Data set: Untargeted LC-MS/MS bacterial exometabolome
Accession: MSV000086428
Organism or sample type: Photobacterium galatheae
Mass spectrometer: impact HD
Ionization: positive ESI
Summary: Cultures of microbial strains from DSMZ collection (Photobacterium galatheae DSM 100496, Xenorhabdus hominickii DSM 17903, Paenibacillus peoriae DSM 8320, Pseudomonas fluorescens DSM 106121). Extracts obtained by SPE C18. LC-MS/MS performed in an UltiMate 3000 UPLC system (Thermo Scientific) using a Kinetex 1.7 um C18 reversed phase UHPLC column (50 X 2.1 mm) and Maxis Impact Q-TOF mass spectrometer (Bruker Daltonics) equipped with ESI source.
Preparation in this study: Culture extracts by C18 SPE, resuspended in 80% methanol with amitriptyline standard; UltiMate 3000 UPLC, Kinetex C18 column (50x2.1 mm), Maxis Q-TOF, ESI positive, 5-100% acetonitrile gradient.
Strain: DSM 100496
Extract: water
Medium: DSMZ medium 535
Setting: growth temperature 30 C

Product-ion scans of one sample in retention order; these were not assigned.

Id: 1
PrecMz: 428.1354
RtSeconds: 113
mz_values: [183.084,266.131,312.141,201.097,155.085,229.096,102.012,83.997,238.133,153.033,127.085,267.134,110.054,181.032,184.088,86.049,284.144,173.099,138.055,199.045,313.142,132.065]
intensity_values: [1.000,0.933,0.542,0.390,0.378,0.261,0.231,0.180,0.171,0.168,0.163,0.139,0.135,0.131,0.117,0.105,0.098,0.095,0.093,0.084,0.077,0.059]

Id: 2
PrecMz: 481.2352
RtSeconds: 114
mz_values: [156.044,213.062,185.064,110.030,481.235,248.074,157.048,116.031,227.080,281.078,301.107,86.049,230.061,190.021,283.095,212.051,253.084,182.035,83.997,269.143,311.090,352.183]
intensity_values: [1.000,0.586,0.357,0.324,0.264,0.147,0.128,0.125,0.107,0.092,0.082,0.081,0.077,0.072,0.072,0.072,0.070,0.070,0.068,0.062,0.062,0.059]

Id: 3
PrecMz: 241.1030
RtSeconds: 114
mz_values: [110.030,156.043,86.049,98.931,200.992,82.017,143.082,116.946,83.998,169.103,157.044,152.972,167.049,128.035,182.978,111.030,172.924,95.016,101.027,139.052,112.071,185.066]
intensity_values: [1.000,0.697,0.176,0.176,0.149,0.135,0.107,0.101,0.101,0.096,0.077,0.071,0.069,0.068,0.068,0.062,0.061,0.056,0.054,0.049,0.048,0.047]

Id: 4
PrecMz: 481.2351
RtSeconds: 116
mz_values: [156.044,213.062,110.031,185.064,481.234,157.047,253.081,116.030,182.036,190.023,248.074,214.067,265.102,227.078,269.144,301.104,281.077,212.052,169.106,200.068,352.190,230.061]
intensity_values: [1.000,0.425,0.355,0.318,0.217,0.112,0.104,0.100,0.099,0.098,0.096,0.081,0.079,0.074,0.071,0.071,0.062,0.061,0.060,0.056,0.056,0.056]

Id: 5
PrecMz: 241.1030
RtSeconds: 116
mz_values: [110.030,156.044,98.932,82.016,111.034,128.035,134.961,143.084,157.047,83.998,169.103,116.944,139.053,200.991,86.049,95.015,185.068,152.975,83.016,167.048,102.012,185.968]
intensity_values: [1.000,0.959,0.176,0.152,0.137,0.133,0.124,0.109,0.106,0.096,0.082,0.076,0.072,0.071,0.069,0.064,0.062,0.057,0.053,0.049,0.047,0.044]

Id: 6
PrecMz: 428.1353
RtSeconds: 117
mz_values: [183.084,266.131,312.140,201.097,229.095,155.085,102.012,83.997,153.032,110.055,267.133,238.133,127.085,181.031,86.050,173.099,284.144,313.144,184.087,199.044,138.056,330.152]
intensity_values: [1.000,0.872,0.570,0.399,0.359,0.343,0.271,0.196,0.163,0.159,0.155,0.152,0.151,0.144,0.140,0.113,0.109,0.106,0.100,0.086,0.071,0.053]

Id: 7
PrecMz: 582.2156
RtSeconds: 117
mz_values: [167.051,484.235,195.050,344.169,324.104,367.150,227.079,210.098,441.189,485.240,199.080,180.048,293.098,229.095,238.099,182.052,339.153,247.088,296.108,423.182,196.053,168.052]
intensity_values: [1.000,0.969,0.858,0.473,0.322,0.272,0.256,0.222,0.222,0.210,0.163,0.158,0.152,0.131,0.122,0.121,0.114,0.110,0.103,0.092,0.089,0.085]

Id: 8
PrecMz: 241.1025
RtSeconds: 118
mz_values: [156.044,110.029,116.947,82.017,98.931,167.051,83.996,95.016,169.101,134.961,200.992,185.965,152.972,128.032,182.979,111.034,86.048,139.050,83.015,157.044,143.084,102.012]
intensity_values: [1.000,0.979,0.203,0.173,0.170,0.149,0.112,0.107,0.101,0.098,0.096,0.087,0.075,0.072,0.065,0.064,0.057,0.053,0.050,0.048,0.046,0.044]

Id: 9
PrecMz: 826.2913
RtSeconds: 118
mz_values: [826.293,728.313,629.241,727.221,729.316,312.143,428.135,197.102,381.167,728.223,353.134,630.244,581.250,213.062,730.313,532.184,482.180,459.168,115.046,452.206,398.145,679.234]
intensity_values: [1.000,0.625,0.378,0.369,0.225,0.207,0.147,0.121,0.095,0.095,0.082,0.080,0.078,0.078,0.077,0.075,0.069,0.069,0.068,0.063,0.062,0.060]

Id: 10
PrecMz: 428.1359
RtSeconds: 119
mz_values: [183.084,266.131,312.140,201.097,155.085,229.096,102.012,83.997,127.085,267.133,153.032,238.132,181.032,110.055,313.144,184.086,86.050,199.045,284.143,173.099,98.053,138.055]
intensity_values: [1.000,0.887,0.581,0.390,0.321,0.267,0.232,0.182,0.176,0.168,0.163,0.149,0.146,0.133,0.130,0.105,0.100,0.096,0.089,0.086,0.058,0.056]

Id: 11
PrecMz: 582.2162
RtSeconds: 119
mz_values: [167.051,484.236,195.049,344.169,324.104,485.239,227.080,441.191,210.098,199.082,367.153,196.053,296.109,339.154,180.047,238.096,345.171,293.097,229.095,247.089,168.054,423.180]
intensity_values: [1.000,0.907,0.850,0.396,0.356,0.253,0.248,0.238,0.223,0.207,0.199,0.120,0.119,0.113,0.105,0.099,0.094,0.091,0.085,0.084,0.083,0.077]

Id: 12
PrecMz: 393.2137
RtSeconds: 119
mz_values: [230.116,309.165,212.102,164.075,148.989,357.188,196.107,231.118,194.090,310.170,339.178,375.200,128.069,86.051,168.071,196.071,244.098,256.029,248.130,231.149,358.192,144.030]
intensity_values: [1.000,0.634,0.391,0.336,0.283,0.187,0.181,0.174,0.140,0.131,0.119,0.090,0.088,0.085,0.079,0.076,0.071,0.069,0.060,0.059,0.058,0.056]

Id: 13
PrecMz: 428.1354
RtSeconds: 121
mz_values: [183.084,266.131,312.141,201.097,155.085,229.095,102.012,83.997,153.032,238.133,127.085,110.055,267.133,181.033,184.088,284.142,86.049,199.046,313.142,173.098,138.054,125.033]
intensity_values: [1.000,0.971,0.618,0.406,0.359,0.329,0.288,0.205,0.191,0.181,0.176,0.158,0.146,0.134,0.108,0.107,0.090,0.086,0.086,0.072,0.064,0.054]

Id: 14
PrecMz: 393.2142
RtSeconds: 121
mz_values: [230.116,309.166,164.075,148.990,212.102,357.193,196.107,310.172,375.205,196.068,231.119,128.070,86.050,339.176,231.149,166.053,120.040,243.011,168.069,331.049,167.050,186.085]
intensity_values: [1.000,0.694,0.430,0.331,0.328,0.237,0.174,0.135,0.133,0.112,0.101,0.098,0.093,0.087,0.070,0.066,0.063,0.063,0.062,0.060,0.057,0.057]

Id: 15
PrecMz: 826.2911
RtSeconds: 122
mz_values: [826.292,728.312,629.241,727.225,729.318,312.140,728.223,630.245,197.102,428.134,452.206,353.136,532.182,581.252,450.118,459.166,214.130,213.062,730.313,169.103,376.166,398.144]
intensity_values: [1.000,0.512,0.323,0.266,0.232,0.135,0.110,0.104,0.083,0.082,0.082,0.079,0.077,0.064,0.060,0.059,0.057,0.054,0.052,0.051,0.048,0.046]

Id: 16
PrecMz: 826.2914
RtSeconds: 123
mz_values: [826.292,728.314,629.243,727.225,729.312,197.103,312.139,169.102,428.136,630.251,452.208,728.228,581.255,353.132,484.234,398.143,213.059,482.183,679.232,115.048,282.090,479.149]
intensity_values: [1.000,0.679,0.435,0.384,0.190,0.138,0.131,0.130,0.120,0.097,0.092,0.087,0.075,0.075,0.060,0.056,0.056,0.054,0.053,0.050,0.047,0.047]

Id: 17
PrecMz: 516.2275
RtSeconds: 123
mz_values: [302.119,155.049,303.121,187.079,205.056,70.014,127.049,148.027,215.081,337.088,215.114,211.085,129.065,130.014,202.055]
intensity_values: [1.000,0.334,0.215,0.143,0.129,0.081,0.080,0.066,0.036,0.035,0.035,0.034,0.033,0.030,0.030]

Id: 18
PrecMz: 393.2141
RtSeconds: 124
mz_values: [230.115,309.166,148.989,164.076,212.103,357.188,339.176,310.166,86.049,231.120,198.085,196.072,126.014,358.195,136.039,182.052,98.054,120.042,216.097,375.203,231.147,219.005]
intensity_values: [1.000,0.602,0.513,0.342,0.312,0.299,0.135,0.127,0.119,0.119,0.111,0.101,0.096,0.091,0.090,0.081,0.076,0.073,0.070,0.069,0.066,0.062]

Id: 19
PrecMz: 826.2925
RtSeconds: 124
mz_values: [826.293,728.312,629.240,727.221,729.313,312.140,630.248,169.103,452.206,728.222,482.185,353.133,428.134,581.264,197.101,532.189,381.167,282.089,398.145,679.236,450.119,730.323]
intensity_values: [1.000,0.648,0.456,0.357,0.177,0.163,0.138,0.101,0.100,0.098,0.081,0.079,0.076,0.074,0.073,0.069,0.065,0.063,0.062,0.060,0.053,0.050]

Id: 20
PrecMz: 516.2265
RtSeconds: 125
mz_values: [302.119,155.049,303.122,187.080,205.056,70.013,127.049,148.026,169.067]
intensity_values: [1.000,0.315,0.188,0.127,0.102,0.095,0.084,0.064,0.030]

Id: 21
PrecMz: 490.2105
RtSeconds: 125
mz_values: [217.058,245.056,212.066,102.012,360.091,199.045,86.049,201.098,229.096,83.997,175.090,247.109,241.059,203.079,304.145,227.044,259.074,183.085,312.142,70.014,442.162,132.065]
intensity_values: [1.000,0.734,0.604,0.581,0.435,0.390,0.280,0.245,0.245,0.214,0.209,0.206,0.196,0.187,0.187,0.174,0.173,0.172,0.165,0.160,0.149,0.147]

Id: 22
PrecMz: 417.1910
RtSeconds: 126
mz_values: [86.050,132.029,198.060,173.025,262.122,245.091,188.075,147.078,145.025,130.013,143.047,83.998,84.032,197.104,171.048,128.068,86.013,317.041,129.029,156.042,116.031,127.050]
intensity_values: [1.000,0.820,0.420,0.327,0.292,0.233,0.233,0.220,0.217,0.215,0.167,0.160,0.149,0.137,0.124,0.123,0.121,0.117,0.115,0.110,0.109,0.105]

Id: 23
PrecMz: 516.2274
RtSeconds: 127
mz_values: [302.119,155.048,303.122,187.080,70.014,205.057,127.049,148.026,202.057,186.095,169.068,285.104,102.012]
intensity_values: [1.000,0.200,0.185,0.120,0.110,0.094,0.088,0.052,0.046,0.044,0.036,0.036,0.035]

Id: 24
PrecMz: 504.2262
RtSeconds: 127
mz_values: [133.024,244.071,243.112,227.044,197.101,132.065,129.029,217.058,199.045,83.997,216.074,102.012,182.016,187.079,245.057,328.101,241.062,86.050,356.100,373.122,198.062,226.057]
intensity_values: [1.000,0.904,0.641,0.362,0.321,0.306,0.245,0.241,0.227,0.223,0.218,0.216,0.204,0.195,0.195,0.194,0.190,0.176,0.166,0.156,0.146,0.140]

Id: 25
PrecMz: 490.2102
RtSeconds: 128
mz_values: [217.058,245.057,102.011,212.067,229.096,360.092,203.076,259.071,201.097,199.044,197.103,166.055,213.068,182.015,83.997,200.114,148.027,246.122,86.049,247.108,130.011,129.064]
intensity_values: [1.000,0.846,0.452,0.376,0.368,0.362,0.260,0.255,0.246,0.195,0.194,0.193,0.182,0.176,0.174,0.171,0.168,0.155,0.149,0.149,0.149,0.140]

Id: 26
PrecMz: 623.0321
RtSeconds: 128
mz_values: [623.032,540.003,558.015,477.983,455.982,475.988,393.961,415.964,413.966,541.006,331.940,351.948,289.927,457.977,353.943,559.017]
intensity_values: [1.000,0.736,0.290,0.258,0.138,0.138,0.103,0.101,0.097,0.077,0.074,0.058,0.052,0.045,0.040,0.037]

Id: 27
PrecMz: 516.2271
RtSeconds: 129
mz_values: [302.119,155.048,303.122,205.056,70.014,187.080,285.101,202.054,148.027,127.048,186.094,284.106]
intensity_values: [1.000,0.337,0.181,0.149,0.133,0.102,0.051,0.050,0.049,0.047,0.042,0.036]

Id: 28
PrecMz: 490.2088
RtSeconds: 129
mz_values: [245.057,217.058,360.091,212.067,102.012,199.045,203.076,166.055,229.095,259.074,86.050,393.165,201.097,213.063,130.013,197.101,304.146,246.126,227.045,241.060,132.065,247.111]
intensity_values: [1.000,0.984,0.471,0.455,0.434,0.413,0.369,0.344,0.300,0.292,0.283,0.274,0.258,0.247,0.226,0.212,0.197,0.188,0.175,0.164,0.162,0.157]

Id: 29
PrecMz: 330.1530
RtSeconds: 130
mz_values: [149.026,104.991,116.031,187.081,86.050,197.101,186.095,141.066,83.997,142.052,127.049,150.029,70.014,129.029,169.066,106.007,110.030,72.029,105.995,128.070,84.034,170.053]
intensity_values: [1.000,0.230,0.229,0.175,0.140,0.131,0.129,0.126,0.117,0.080,0.068,0.061,0.059,0.055,0.039,0.038,0.037,0.036,0.035,0.033,0.032,0.031]

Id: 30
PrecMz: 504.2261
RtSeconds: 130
mz_values: [133.024,244.072,243.113,197.102,132.065,129.028,199.045,182.016,83.997,216.073,102.012,373.125,198.062,227.044,226.060,241.059,171.046,245.061,356.098,187.081,86.050,328.100]
intensity_values: [1.000,0.762,0.562,0.311,0.217,0.212,0.188,0.185,0.180,0.172,0.144,0.141,0.133,0.124,0.121,0.119,0.116,0.113,0.107,0.102,0.099,0.098]
